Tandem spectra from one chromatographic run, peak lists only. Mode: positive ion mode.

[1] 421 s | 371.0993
255.1403 2
259.1799 2
311.1884 4
326.1814 15
353.2243 11
354.2152 28
355.0855 100

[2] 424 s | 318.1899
97.0993 4
99.0675 3
109.1382 2
113.0604 4
127.1703 2
157.1881 2
169.1756 3
260.1670 3
283.2527 3
300.2527 16
301.1990 100

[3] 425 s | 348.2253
99.1157 5
264.0992 17
265.2076 18
274.2499 6
285.2345 4
286.1380 4
288.1762 8
292.2213 10
293.3050 8
302.2374 8
303.2177 4
306.3024 6
312.2317 4
313.2154 11
316.1957 5
320.3241 7
330.2423 100
331.1630 40

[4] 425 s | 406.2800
206.1159 3
220.1064 10
304.1638 100
322.1739 57
348.2261 2
361.2307 3
388.2227 3
388.2476 3

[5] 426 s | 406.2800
304.1647 100
305.1288 3
322.1903 4
328.2422 4
346.2654 3
348.2467 2
360.3087 2
361.2661 3
370.2649 3
388.2548 16
389.2621 6

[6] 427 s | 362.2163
97.0611 6
99.0392 9
113.0918 7
123.1103 6
141.1404 3
169.1684 4
260.2249 7
261.1215 5
278.2000 3
299.1935 3
302.2570 5
304.2483 4
316.2322 3
317.2958 4
326.2634 3
327.2552 4
344.2314 100
345.1867 56

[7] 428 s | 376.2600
99.0848 5
113.1278 6
209.2278 5
253.1779 7
254.2657 4
292.3025 9
293.2900 39
299.2527 6
302.3462 19
318.2966 6
320.2773 5
331.2652 8
341.2705 21
346.3024 7
357.2219 8
358.3065 97
359.2029 100
360.1363 10

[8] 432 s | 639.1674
253.1510 18
353.2995 14
365.0711 12
369.3119 12
509.5005 23
536.0754 16
539.2958 14
551.3998 22
563.3969 39
577.1934 13
579.3306 24
581.3326 42
583.2403 58
603.4887 12
609.3942 16
620.7487 19
621.5558 100
622.4704 25

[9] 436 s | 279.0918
141.1834 4
149.0616 8
157.0997 15
161.0693 8
167.1591 5
173.1892 3
181.0946 4
201.1529 4
203.1948 6
205.0281 32
215.0164 3
219.1385 6
221.2333 10
233.1377 10
237.2059 4
243.2369 19
261.2488 100
262.2243 4

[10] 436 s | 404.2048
341.2550 2
343.3187 3
344.2568 13
358.2244 3
359.1506 3
368.1911 3
369.2308 8
385.4473 2
386.2772 13
387.1720 100

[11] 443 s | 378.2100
97.1084 11
99.0841 11
101.0321 7
102.1006 96
111.1470 9
113.0124 8
139.1586 6
239.2426 10
248.1833 10
292.1901 7
294.2383 15
301.3235 13
332.1554 10
343.2383 10
346.2876 11
359.3512 7
360.2811 100
361.1691 47

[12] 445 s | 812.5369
207.9545 75
454.3907 6
530.4789 5
605.6444 80
627.5731 68
645.6102 12
714.6562 38
724.5765 3
725.6074 100
726.6656 3
794.5044 5
795.5431 3

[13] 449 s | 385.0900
113.1253 3
118.9908 10
137.0493 3
181.1006 3
197.2407 3
231.1327 5
249.1409 100
255.2486 3
265.0995 20
267.2354 3
297.2859 3
311.1522 6
325.2166 4
326.1681 4
339.3118 4
357.0401 3
367.1665 82
368.2837 18

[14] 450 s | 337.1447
91.0052 4
143.1459 3
145.1315 4
203.1183 12
215.1493 7
216.1240 6
231.0747 5
233.1078 3
259.1323 9
261.2390 11
277.2762 7
279.0608 100
291.1896 3
301.1990 3
305.1451 5
309.1994 4
319.1909 50
320.1726 7

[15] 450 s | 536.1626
147.0647 4
149.0440 48
167.0545 13
221.0831 11
223.0623 10
225.0416 3
239.0934 6
281.0495 58
299.0600 100
326.9635 5
341.0157 9
344.9743 20
355.0688 2
359.0265 15
415.0340 48
503.1031 3

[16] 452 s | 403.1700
121.0454 4
205.1439 4
255.2119 8
265.1189 8
266.1781 5
267.2273 12
275.2789 4
283.1943 17
329.2710 14
343.1649 100
347.2603 14
357.2931 12
358.3250 4
367.3298 8
371.2777 4
384.4544 19
385.2589 75
386.2304 18

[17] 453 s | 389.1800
97.1289 6
105.0735 100
106.0455 58
107.0127 11
119.1187 6
127.0140 16
127.9954 8
263.1250 6
264.0636 12
265.1233 16
266.0842 8
267.1333 12
281.0900 8
282.0675 28
283.1072 53
333.2139 60
371.2160 26
372.3150 7

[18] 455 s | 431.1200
193.0485 3
194.0517 2
195.0534 1
342.0668 1
343.0690 1
360.0773 1
361.0801 2
385.0900 1
386.0928 7
387.0955 12
404.1035 2
405.1059 1
431.1216 100

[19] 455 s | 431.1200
318.9850 7
320.9923 17
341.1013 6
342.1118 15
343.0917 25
371.3442 5
385.1530 14
386.1674 95
387.1690 100
388.0231 3
413.3498 10

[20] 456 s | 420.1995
157.1037 5
283.2928 11
291.1622 19
292.2695 42
298.2494 5
320.3514 6
336.2875 6
346.1650 5
357.3419 5
360.2507 5
362.3182 7
374.3484 15
375.3607 5
385.3812 12
388.1890 5
389.2438 12
402.2251 47
403.2824 100

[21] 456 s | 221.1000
99.1128 20
117.0955 9
123.0643 2
135.0797 8
149.1824 30
151.1743 6
165.1614 15
175.2059 10
177.1970 10
179.1233 22
185.2256 2
193.1360 27
203.1702 100
204.0352 4

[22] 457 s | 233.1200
111.0436 5
129.0692 3
135.0797 5
149.0589 22
149.0956 2
150.0624 3
159.0797 17
161.0952 3
173.0953 8
177.0900 4
187.0742 8
187.1108 34
191.1060 4
205.0996 14
205.1213 11
215.1055 98
215.1454 3
233.1164 100

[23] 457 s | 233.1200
111.0515 5
119.0337 7
129.0192 7
135.1451 7
149.0648 11
155.1324 3
161.1751 4
163.1288 4
173.1660 8
175.1635 7
177.1515 8
187.1090 23
189.1474 13
191.1760 11
204.2278 5
205.1515 36
215.0993 100
216.0081 3

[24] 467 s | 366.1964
103.0537 5
105.0328 9
105.0693 7
106.0359 2
117.0687 3
121.1005 3
123.0802 2
135.0795 74
140.1426 2
164.1062 2
232.1104 100
279.0912 61
348.2172 4

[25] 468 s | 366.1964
88.1164 12
232.1161 39
279.1725 100
306.1825 3
331.2945 3
334.2885 2
348.2540 15
349.3157 7

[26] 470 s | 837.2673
120.9656 11
156.9198 5
166.1002 5
207.9966 100
210.0216 5
372.3696 6
446.3444 5
599.8187 5
630.5500 21
652.5304 12
749.4965 7
770.5148 5

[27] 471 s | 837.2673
208.0740 37
571.1329 15
629.7399 23
630.6053 32
651.7627 37
652.5686 100
705.5658 14
707.4097 16
738.7559 20
739.6787 20
748.7062 14
749.6226 72
750.7042 81
775.4347 15
777.5930 22
793.3324 19
801.7379 21
819.6442 40

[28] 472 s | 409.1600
273.1950 2
279.1732 1
292.1930 3
306.1565 2
307.2607 2
308.1933 11
309.2966 4
335.2803 2
349.2033 5
351.2453 4
363.2197 4
364.3384 2
373.2331 3
377.2473 2
390.3478 7
391.2899 20
392.2358 7
409.1656 100

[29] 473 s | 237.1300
105.0230 31
109.0994 5
113.0976 4
114.1125 2
117.0601 31
151.1021 3
163.1823 2
175.2287 3
177.1313 13
179.2008 7
181.1487 2
191.1603 6
193.0863 3
195.1813 2
201.2224 5
209.1203 3
219.1168 100
219.8420 5

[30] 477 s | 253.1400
113.1158 6
123.0361 15
149.0638 25
164.1568 9
165.1234 6
166.0585 8
167.0592 11
175.1619 7
177.1519 7
193.1279 18
195.1946 6
205.1605 7
206.1678 12
207.1254 13
217.1241 14
219.1185 23
235.1560 100
236.1566 13

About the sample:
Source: Homo sapiens
Acquired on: LTQ Orbitrap Velos
Time: 48 h
Treatment: icMERS-CoV infection
Material: primary human airway epithelial cells
Method: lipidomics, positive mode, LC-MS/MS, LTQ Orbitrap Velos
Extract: MPLEx chloroform/methanol, lipid phase
Dataset: Primary human airway epithelial cells lipidome response to an icMERS coronavirus
MassIVE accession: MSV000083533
